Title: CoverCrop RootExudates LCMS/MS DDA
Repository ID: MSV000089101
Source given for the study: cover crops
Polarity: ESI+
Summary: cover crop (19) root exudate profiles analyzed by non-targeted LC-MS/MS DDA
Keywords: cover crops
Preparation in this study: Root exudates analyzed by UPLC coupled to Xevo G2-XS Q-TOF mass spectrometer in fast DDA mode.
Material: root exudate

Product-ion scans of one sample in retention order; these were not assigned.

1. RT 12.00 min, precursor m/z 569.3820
s, over 30%: 255.2419, 371.2330, 402.2586, 512.2593, 283.2622, 284.2894, 523.2497, 524.4291, 423.0855, 89.0639, 458.2474, 266.1002, 415.2167, 451.1735, 155.1434, 529.3402, 531.3796, 555.1437

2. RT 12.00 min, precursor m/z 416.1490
s, over 30%: 384.1547, 385.1557
m, 10 to 30%: 269.1083, 256.0991, 386.1616, 268.0965
w, up to 10%: 370.1297, 358.1473, 160.0822, 375.2650, 375.2804, 243.0940, 399.3278, 257.1116, 130.0645, 257.1005, 268.1164, 150.1375

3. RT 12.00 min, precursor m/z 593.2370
s, over 30%: 160.0775, 257.1085
m, 10 to 30%: 500.2118, 384.1460, 501.2077
w, up to 10%: 499.2076, 402.1667, 531.2268, 370.1313, 128.0498, 385.1514, 161.0856, 256.1037, 145.0608, 130.0659, 145.0532, 371.1390, 385.1661

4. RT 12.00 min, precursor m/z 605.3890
s, over 30%: 195.1159, 291.2139, 448.2177, 139.1201, 186.0031, 373.2097, 127.0861, 249.0624, 401.1970, 389.2540, 241.1350, 339.1194, 384.1463, 503.9579, 467.8477, 71.0473, 117.0595, 414.1667

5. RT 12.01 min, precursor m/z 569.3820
s, over 30%: 209.0573, 177.1175, 548.0128, 538.3266, 390.2619, 302.1964, 120.0832, 371.2260, 462.0858, 562.8537, 390.6930, 219.1820, 175.1335, 275.2416, 529.2958, 255.2267, 509.2168
m, 10 to 30%: 299.1591

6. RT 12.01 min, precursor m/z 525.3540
s, over 30%: 260.2186, 99.1189, 119.0876, 465.3278, 510.1439, 396.1515, 482.3338, 361.1699, 235.1306, 377.2635, 97.0655, 479.2924, 160.0794, 352.9367, 408.1465, 466.2825, 81.0703, 124.0406

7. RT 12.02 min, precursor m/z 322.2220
s, over 30%: 80.0643, 322.2240, 153.1294, 265.1721
m, 10 to 30%: 112.9993, 134.0651, 282.0480, 95.0849, 163.0563, 196.1214, 225.1676, 183.1984, 278.2026, 183.0865, 267.1765, 283.0798, 293.2160, 304.0620

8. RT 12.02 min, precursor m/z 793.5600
s, over 30%: 793.5646
w, up to 10%: 639.8918, 634.3002, 393.1871, 618.3921, 410.1069, 692.0563, 778.1124, 361.0994, 420.1250, 736.0506, 763.4297, 265.1623, 682.3404, 618.5342, 683.3876, 145.0820, 175.1312

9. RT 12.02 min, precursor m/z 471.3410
s, over 30%: 439.2012, 179.1025, 237.9599, 144.0639, 400.3710, 427.1256, 119.0915, 250.9091, 431.2357, 257.1208, 273.1534, 302.1361, 454.2601, 462.4218, 205.1110, 318.7928, 360.1468, 426.1418

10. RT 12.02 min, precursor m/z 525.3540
s, over 30%: 525.3497, 133.0866, 335.1241, 133.0933, 361.2471, 121.1059, 176.0381, 283.3262, 308.9573, 461.8426, 466.2799, 220.0851, 169.1116, 480.4461, 367.1919, 452.1795, 343.2307, 367.2135

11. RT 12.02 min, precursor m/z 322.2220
s, over 30%: 223.1615, 304.2066, 238.1679, 161.1064, 266.1539, 233.1211, 265.0198, 207.0952, 260.0710, 295.0384, 124.0078, 137.0604, 153.0000, 69.0667, 265.1843, 165.0553, 172.8656, 224.1978

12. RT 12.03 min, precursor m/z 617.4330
s, over 30%: 171.1423, 584.4054, 341.1263, 305.1475, 326.1351, 159.1359, 448.2198, 267.0844, 305.1305, 337.8840, 395.6909, 435.8729, 582.3923, 267.0439, 408.7667, 588.1865, 157.0861, 231.0947

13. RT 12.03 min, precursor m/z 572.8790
s, over 30%: 558.6611, 222.1944, 512.9164, 533.2547, 430.2852, 484.3369, 523.7665, 531.3765, 149.0341, 157.1227, 176.1176, 88.1141, 175.1353, 101.0624, 180.1052, 273.0521, 411.2821, 418.3731

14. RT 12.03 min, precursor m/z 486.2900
s, over 30%: 256.1023
m, 10 to 30%: 257.1061
w, up to 10%: 255.0903, 157.0799, 287.1202, 272.1277, 425.1958, 453.2924, 272.1159, 201.1169, 287.1309, 219.0334, 245.1033, 380.1837, 451.3568, 177.0594, 356.1826, 437.1272

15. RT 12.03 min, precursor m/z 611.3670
s, over 30%: 611.3707, 160.0793, 583.4100, 551.3864, 572.1731
m, 10 to 30%: 583.8926, 257.2539, 131.1128, 259.1513, 437.1886, 535.4182, 583.3810, 386.1154, 177.1135, 257.2253, 366.1733, 410.1389, 460.9802

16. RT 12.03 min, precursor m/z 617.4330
s, over 30%: 583.8991, 554.0451, 583.4128, 536.3854, 583.3760, 427.2108, 103.0725, 449.1775, 256.1021, 536.9863, 275.1245, 121.0982
m, 10 to 30%: 432.1903, 513.2381, 544.4377, 89.0616, 364.0054, 582.3989

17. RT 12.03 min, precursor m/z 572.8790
s, over 30%: 310.1541, 175.1372, 451.3212, 151.1106, 142.0562, 357.1892, 97.1055, 426.1732, 169.0828, 97.0707, 461.2802, 555.4865, 165.0779, 339.1218, 468.3820, 114.9677, 492.2901, 488.1490

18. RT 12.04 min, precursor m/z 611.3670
s, over 30%: 611.3723, 510.2697
m, 10 to 30%: 404.2194, 576.9008, 583.3810, 469.3137, 117.0569, 117.0947, 260.1288, 602.8907, 407.2851, 487.3048, 417.4132, 455.3214, 458.0154, 352.1462, 133.0864, 204.0965

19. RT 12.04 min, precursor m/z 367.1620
s, over 30%: 268.1169, 237.1048, 309.1704, 326.9923, 80.9479, 122.1092, 250.1317, 148.1250, 222.8958, 349.2056, 342.1274, 293.1266, 119.0906, 151.1531, 294.1281, 339.7166, 177.0721, 247.1551

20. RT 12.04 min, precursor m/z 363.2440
s, over 30%: 163.0646, 149.0448, 103.0849, 258.2369, 330.1691, 109.1024, 150.0518, 251.1397, 305.1631, 309.2346, 88.0236, 291.1259, 314.3142, 57.0682, 233.1325
m, 10 to 30%: 147.1225, 178.1632, 279.1153

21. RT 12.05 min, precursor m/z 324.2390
s, over 30%: 284.2975
m, 10 to 30%: 252.1790, 283.2702, 284.2641, 242.2470, 306.2342
w, up to 10%: 172.1154, 284.2205, 163.0797, 296.2538, 209.1040, 157.1031, 129.0565, 138.1356, 163.0406, 116.1059, 158.0769, 243.8900

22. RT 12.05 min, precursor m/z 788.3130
s, over 30%: 491.1581, 597.2402, 160.0798, 628.2690, 184.0769, 173.1487, 287.1361, 459.1340, 490.1453
m, 10 to 30%: 491.1443, 742.4736, 173.1597, 669.3239, 629.2664, 629.3650, 615.4246, 629.2867, 234.1851

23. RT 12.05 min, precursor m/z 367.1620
s, over 30%: 137.1339, 179.0937, 147.1253, 350.1994, 350.3306, 238.8375, 98.0904, 279.1446, 285.0997, 143.9382, 215.1437, 235.1632, 337.1179, 123.0400, 249.1513, 151.0732, 231.2081, 247.1263

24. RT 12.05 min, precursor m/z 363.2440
s, over 30%: 240.1661, 286.1443, 177.0787, 191.0907, 228.1073, 107.0955, 133.0666, 163.0674, 181.0730, 205.2058, 257.2256, 149.0473, 144.0932, 161.0215, 249.1144, 151.0584, 99.1172, 163.0561

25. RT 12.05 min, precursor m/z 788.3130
s, over 30%: 491.1574, 184.0851, 459.1266, 597.2354, 160.0791, 115.1197
m, 10 to 30%: 628.2421, 171.0620, 721.2593, 569.1651, 173.1566, 324.1601, 743.4554, 771.5920, 427.1250, 317.0005, 138.1075, 598.2457

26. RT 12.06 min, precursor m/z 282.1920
s, over 30%: 211.1394, 212.1408, 210.1277, 107.0852, 185.0965, 161.0605, 265.2593, 166.9329, 186.1255, 266.0893, 135.1055, 172.1175, 224.1472, 241.1169, 212.1508, 69.0706, 173.1191, 121.0880

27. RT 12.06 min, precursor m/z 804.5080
s, over 30%: 804.5114
w, up to 10%: 704.7936, 726.3229, 744.2743, 360.2539, 160.0741, 509.1623, 705.9800, 162.0600, 425.2653, 595.2293, 628.3079, 505.2132, 316.2070, 592.3353, 718.2731, 87.0810, 390.2200

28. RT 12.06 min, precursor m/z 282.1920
s, over 30%: 199.1403, 211.1360, 238.1792, 157.0878, 134.0974, 200.1476, 157.0952, 242.2518, 144.0780, 185.1301, 225.0571, 266.1075, 171.1157, 267.1080, 211.0990, 225.1498, 251.1624, 225.1118

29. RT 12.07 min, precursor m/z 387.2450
s, over 30%: 185.0969, 317.2017, 145.1016, 108.0897, 227.1897, 341.2175, 341.2702, 150.0486, 189.0728, 283.0238, 283.2550, 175.0753, 257.1095, 282.1367, 369.0708, 108.0969, 294.3390, 83.0821

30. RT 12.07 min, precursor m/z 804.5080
s, over 30%: 804.5108
w, up to 10%: 388.1571, 457.1200, 504.8262, 319.1434, 598.3522, 764.3124, 481.3014, 573.3892, 283.1637, 558.7931, 790.7613, 298.1433, 408.1882, 160.0789, 394.1530, 680.9952, 716.8050

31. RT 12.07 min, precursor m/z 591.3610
s, over 30%: 144.0451, 477.1628, 189.1579, 291.7729, 146.1162, 289.1350, 373.1970, 423.2806, 89.0606, 266.1714, 409.9464, 575.3146, 389.2484, 397.1432, 112.0744, 271.1255, 273.2263, 353.2377

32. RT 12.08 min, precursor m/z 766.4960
s, over 30%: 766.4994
w, up to 10%: 723.2593, 278.1845, 238.1794, 159.0928, 213.2264, 257.1125, 701.4348, 544.3477, 735.4082, 321.2018, 267.8364, 534.3436, 386.1271, 577.5970, 676.1991, 697.9498, 696.4482

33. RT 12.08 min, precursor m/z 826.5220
s, over 30%: 826.5259
m, 10 to 30%: 472.0851, 635.2382, 791.5679, 695.3209, 160.0803, 795.3583, 427.2533
w, up to 10%: 538.1897, 312.1179, 245.1546, 377.2654, 415.1575, 620.8023, 809.2369, 483.1414, 796.3445, 626.5408

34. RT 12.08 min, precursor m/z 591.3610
s, over 30%: 385.1618, 199.1296, 561.2501, 438.3422, 573.1049, 451.7070, 394.9992, 152.1072, 218.0836, 458.2450, 309.2671, 160.0896, 455.1414, 479.1322, 85.0654, 555.4447, 462.3111, 533.3845

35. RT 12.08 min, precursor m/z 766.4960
s, over 30%: 766.4951
m, 10 to 30%: 299.1130, 613.3389
w, up to 10%: 647.3168, 373.0660, 748.5208, 575.4707, 174.0982, 657.2835, 661.2462, 760.5983, 433.2406, 738.8013, 559.2596, 177.1135, 500.6920, 317.1788, 505.2473

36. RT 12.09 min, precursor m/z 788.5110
s, over 30%: 788.5205
m, 10 to 30%: 491.1680, 597.2653, 773.3940, 491.1488, 160.0815, 598.2493
w, up to 10%: 760.4829, 101.0757, 760.9933, 425.1519, 642.9946, 160.0736, 119.0899, 540.8423, 365.1573, 440.9699, 290.1609

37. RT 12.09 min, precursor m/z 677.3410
s, over 30%: 429.2161, 171.0997, 400.2856, 175.1442, 348.1232, 535.3903, 592.8424, 307.2136, 471.1456, 670.7121, 179.0692, 354.1992, 635.4009, 308.2729, 490.2468, 525.0193, 166.0910, 525.1058

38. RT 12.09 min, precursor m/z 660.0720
s, over 30%: 135.0884, 227.1323, 599.2077, 562.6957, 369.2148, 483.3605, 369.1910, 566.2524, 230.1508, 486.1518, 383.2249, 447.3851
m, 10 to 30%: 467.3792, 430.2939, 199.0967, 468.9570, 625.0055, 219.0808

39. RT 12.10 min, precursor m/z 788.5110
s, over 30%: 788.5155
m, 10 to 30%: 160.0745, 491.1559, 492.1520, 628.2783, 130.0475, 629.2532
w, up to 10%: 546.7128, 546.0496, 628.2537, 459.1213, 760.4803, 598.2606, 659.3621, 364.2438, 478.2464, 729.9207, 761.5036

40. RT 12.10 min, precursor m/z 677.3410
s, over 30%: 677.3498
w, up to 10%: 330.1269, 637.4186, 323.1886, 493.4004, 675.5869, 221.1441, 440.7978, 259.1291, 236.1269, 608.4151, 410.2466, 300.2774, 643.8809, 403.1719, 447.1265, 616.2628, 662.3633

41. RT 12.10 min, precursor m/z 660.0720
s, over 30%: 388.2016, 588.3398, 369.2028, 287.1212, 537.2169, 347.1883, 477.7322, 366.2771, 87.0506, 457.2375, 500.3473, 408.3476, 227.1239, 331.2691, 406.2589, 272.0883, 456.3334, 610.6369

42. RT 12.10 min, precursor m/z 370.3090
s, over 30%: 329.2184, 95.0869, 193.1128, 354.2320, 353.2335, 135.1203, 353.2142, 272.2162
m, 10 to 30%: 195.1002, 242.1924, 264.1621, 354.2448, 168.0733, 199.0415, 151.0178, 298.1786, 129.0642, 185.0476

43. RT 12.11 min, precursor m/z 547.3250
s, over 30%: 71.0545, 165.0618
m, 10 to 30%: 164.9317, 339.1388, 387.1550, 123.0885, 205.0780, 198.0732, 255.1628, 144.0769, 367.1728, 288.1124, 501.3712, 212.9113, 263.1432, 241.1447, 341.1738, 210.1845

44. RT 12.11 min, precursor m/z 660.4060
s, over 30%: 514.6627, 615.3392, 165.0936, 232.1210, 483.3745, 626.8859, 309.2012, 393.2244, 501.1993, 99.0844, 407.1271
m, 10 to 30%: 308.8629, 484.3423, 385.3161, 263.2141, 108.0438, 517.1042, 160.0845

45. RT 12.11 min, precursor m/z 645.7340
s, over 30%: 232.1141, 398.2202, 615.2345, 641.6212, 214.9587, 267.1980, 604.4888, 639.6014, 426.2943, 445.0439, 487.1919, 545.4595, 341.0586, 160.0755, 318.1801, 614.2916, 296.1288, 366.1139

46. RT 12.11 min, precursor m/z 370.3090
s, over 30%: 155.0152, 242.0905, 222.0786, 109.1038, 201.1482, 241.1066, 262.1118, 262.1279, 325.3247, 333.2025, 353.2406, 354.2420, 232.1711, 177.0385, 256.1174, 259.0629, 259.2384, 283.1538

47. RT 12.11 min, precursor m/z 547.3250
s, over 30%: 287.1501, 518.2653, 178.1294, 519.3161, 536.5394, 368.0706, 401.1543, 235.0938, 268.7302, 312.3282, 321.1221, 489.9141, 485.1428, 507.3051, 147.1002, 455.3136, 225.0762, 346.0748

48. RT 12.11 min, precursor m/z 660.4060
s, over 30%: 660.4026, 261.1138, 415.7725, 619.3755
m, 10 to 30%: 541.3997, 360.1211, 492.2776, 214.1198, 539.3178, 578.9550, 581.2764, 364.8551, 384.1635, 521.1296, 279.2403, 401.9910, 619.2654, 437.1840

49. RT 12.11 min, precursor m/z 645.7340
s, over 30%: 645.7390
m, 10 to 30%: 160.0722, 549.8239, 193.1373, 110.1085
w, up to 10%: 133.0909, 427.2720, 140.0668, 433.2563, 472.3898, 133.0811, 167.1251, 406.2974, 471.2346, 342.2341, 151.0832, 375.0624, 147.1203

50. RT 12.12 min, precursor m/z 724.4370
s, over 30%: 117.0981, 668.3011, 368.1483, 389.1479, 684.4501, 420.2904, 679.2896, 457.3164, 644.1762, 683.4062, 407.2277, 543.6725, 272.1445, 514.8206, 665.3373, 239.8594, 416.1282, 514.8038

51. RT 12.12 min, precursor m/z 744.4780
s, over 30%: 160.0822, 269.8208, 684.3082, 319.1482, 327.2162, 702.9285, 145.0539, 149.1415, 479.2336, 700.4054, 596.1888, 306.3080, 602.3273
m, 10 to 30%: 667.2863, 208.0855, 413.2850, 667.2430, 135.1153

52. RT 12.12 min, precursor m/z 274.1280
s, over 30%: 259.1408, 95.0924, 192.9864, 170.0846, 243.0738
m, 10 to 30%: 243.0954, 234.1528, 232.0378, 159.1186, 260.0871, 147.0255, 147.0851, 256.2053, 259.0876, 259.1273, 218.1263, 257.1261, 216.0815

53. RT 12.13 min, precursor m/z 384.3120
s, over 30%: 72.0795, 123.1168, 118.0833, 335.2901, 367.2543, 203.1001, 120.0928, 153.0598, 130.0846, 81.0730, 237.1640, 343.3093, 135.0842, 343.1118, 148.0339, 285.1769, 325.1692, 128.1089

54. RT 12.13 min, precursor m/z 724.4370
s, over 30%: 694.9666, 694.9448, 694.3138, 695.4469, 695.4724, 545.9169, 628.8536, 696.4783, 160.0790, 228.1649, 226.1629, 298.2167, 663.2308
m, 10 to 30%: 283.2629, 329.1118, 453.2553, 699.9584, 89.0563

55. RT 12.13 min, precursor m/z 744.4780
s, over 30%: 716.4528, 544.2426, 146.1145, 514.8076, 161.1225, 455.1621, 385.2548, 557.3428, 120.0695, 312.8612, 451.3058, 488.3236, 502.1525, 709.4875, 525.1043, 632.2820, 584.0874, 684.4409

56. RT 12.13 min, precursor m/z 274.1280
s, over 30%: 243.1026, 259.1370, 260.0764, 274.1293, 253.0860, 85.0309, 202.0818
m, 10 to 30%: 244.1171, 261.1095, 216.0862, 161.0996, 272.1545, 229.1299, 233.1326, 260.1003, 120.0641, 259.0939, 245.1234

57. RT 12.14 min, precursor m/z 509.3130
s, over 30%: 377.2262, 154.1138, 468.3412, 256.2265, 258.1136, 412.2214, 227.0869, 441.7301, 235.0443, 469.3315, 258.9510, 162.0848, 259.1040, 204.0494, 169.1611, 479.1422, 437.2360, 450.3845

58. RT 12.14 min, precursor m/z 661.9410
s, over 30%: 629.4036, 628.8947, 590.3805, 117.0940, 335.2163, 301.0744, 383.1651, 547.3210, 293.0753
m, 10 to 30%: 413.2873, 632.2927, 160.0832, 363.2166, 631.3578, 89.0548, 133.0854, 371.2451, 421.0334

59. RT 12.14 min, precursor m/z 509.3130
s, over 30%: 469.2281, 478.2075, 144.0591, 466.2424, 428.9734, 469.2735, 159.1188, 457.4555, 159.0269, 247.0623, 269.1196, 298.8936, 348.0770, 466.0813, 89.0649, 181.0835, 251.1257, 428.2464

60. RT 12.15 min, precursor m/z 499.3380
s, over 30%: 468.1819, 459.2721, 371.7860, 482.4333, 370.1463, 158.1205, 297.1818, 367.0394, 458.2416, 215.0902, 405.1530, 441.3396, 256.2542, 303.1497, 429.2729, 431.2577
m, 10 to 30%: 292.1217, 454.2545

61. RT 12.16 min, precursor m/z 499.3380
s, over 30%: 425.2765, 437.2141, 463.3466, 217.1158, 382.1667, 260.0556, 481.3064, 441.3421, 482.4585, 313.8809, 482.3271, 469.2132, 459.2958, 226.2404, 295.8648, 458.0823, 357.2091, 414.3290

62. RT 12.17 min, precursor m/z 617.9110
s, over 30%: 584.3919, 583.9033, 584.8818, 584.3727, 83.0898, 574.9276, 371.9924, 578.2004
m, 10 to 30%: 536.3313, 193.1315, 389.2556, 516.4308, 584.3546, 495.8190, 282.1826, 379.2318, 508.7471, 572.3969

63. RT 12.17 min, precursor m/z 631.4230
s, over 30%: 631.4157
m, 10 to 30%: 132.9951, 120.0739, 556.4594, 578.6512, 508.4839
w, up to 10%: 343.0644, 241.0455, 611.7079, 553.6269, 573.4237, 436.3476, 407.1917, 495.9460, 90.9840, 272.0657, 293.2208, 415.7838

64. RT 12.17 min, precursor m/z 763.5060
s, over 30%: 763.5048, 609.3035, 229.1619
m, 10 to 30%: 463.4577, 629.4297, 702.3805, 195.1184, 667.1824, 325.1258, 685.9446, 756.4095, 733.5015, 309.2665, 584.8946, 59.0483, 224.1404, 720.4033, 184.0800

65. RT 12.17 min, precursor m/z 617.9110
s, over 30%: 584.3764, 584.8790, 584.3929, 587.2241, 89.0631, 584.9058, 459.3798, 374.3056, 425.1662, 510.6890, 583.3856, 257.1120, 583.8955, 144.0818, 450.2035, 379.9376, 396.2281, 573.4246

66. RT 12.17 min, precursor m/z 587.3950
s, over 30%: 234.1338, 123.0913, 311.1039, 117.0968, 507.2896, 445.2948, 95.0517, 309.0736, 434.3264, 291.0683, 577.0443, 130.0609, 133.0997, 145.1021, 367.0972, 389.2054, 463.1965, 471.9680

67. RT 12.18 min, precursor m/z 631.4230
s, over 30%: 537.8531, 595.4177, 574.4438, 285.0932, 600.3428, 307.2545, 207.1021, 465.3273, 541.3080, 102.0571, 144.0721, 477.2447, 552.0861, 564.3809, 277.2061, 512.2574, 313.1751, 445.2511

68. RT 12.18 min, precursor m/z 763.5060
s, over 30%: 365.1432, 222.1624, 470.1677, 590.1639, 405.2099, 626.2711, 703.8718, 389.2501, 452.2940, 265.0966, 463.1897, 721.3999, 131.1324, 687.4478, 535.0272, 723.1345, 451.9331, 523.3192

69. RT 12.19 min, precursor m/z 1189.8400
s, over 30%: 858.5292, 1001.3324, 523.1156, 1098.1786, 1136.3889, 1182.8043, 1158.4053, 1155.7328, 384.1625, 650.5934, 1176.1732, 584.4706, 1104.7875, 854.3489, 1130.5962, 1008.9189, 1113.5386, 533.2067

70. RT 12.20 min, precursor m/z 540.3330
s, over 30%: 540.3554

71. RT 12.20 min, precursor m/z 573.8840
s, over 30%: 540.8428, 503.4452, 540.3559, 533.3370, 561.0981, 313.0985, 387.6541, 516.3070, 377.2171, 288.0683, 313.3292, 416.4388, 431.2464, 490.3925
m, 10 to 30%: 255.2080, 363.1889, 511.1859, 160.0755

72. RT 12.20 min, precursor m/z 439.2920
s, over 30%: 398.2685, 145.1135, 399.1706
m, 10 to 30%: 399.2794, 399.2628, 397.2220, 245.2304, 361.1354, 67.0566, 115.0405, 214.1419, 398.2197, 89.0641, 201.0400, 217.1958, 359.2769, 422.1917, 158.9540

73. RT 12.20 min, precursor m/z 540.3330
s, over 30%: 133.0864

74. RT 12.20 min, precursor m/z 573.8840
s, over 30%: 556.3656, 152.1078, 540.8572, 484.2816, 134.0917, 193.0928, 539.4239, 495.4348, 489.4341, 253.1978, 144.0763, 351.0720, 175.1051
m, 10 to 30%: 273.0957, 436.2244, 517.3359, 160.0742, 250.8891
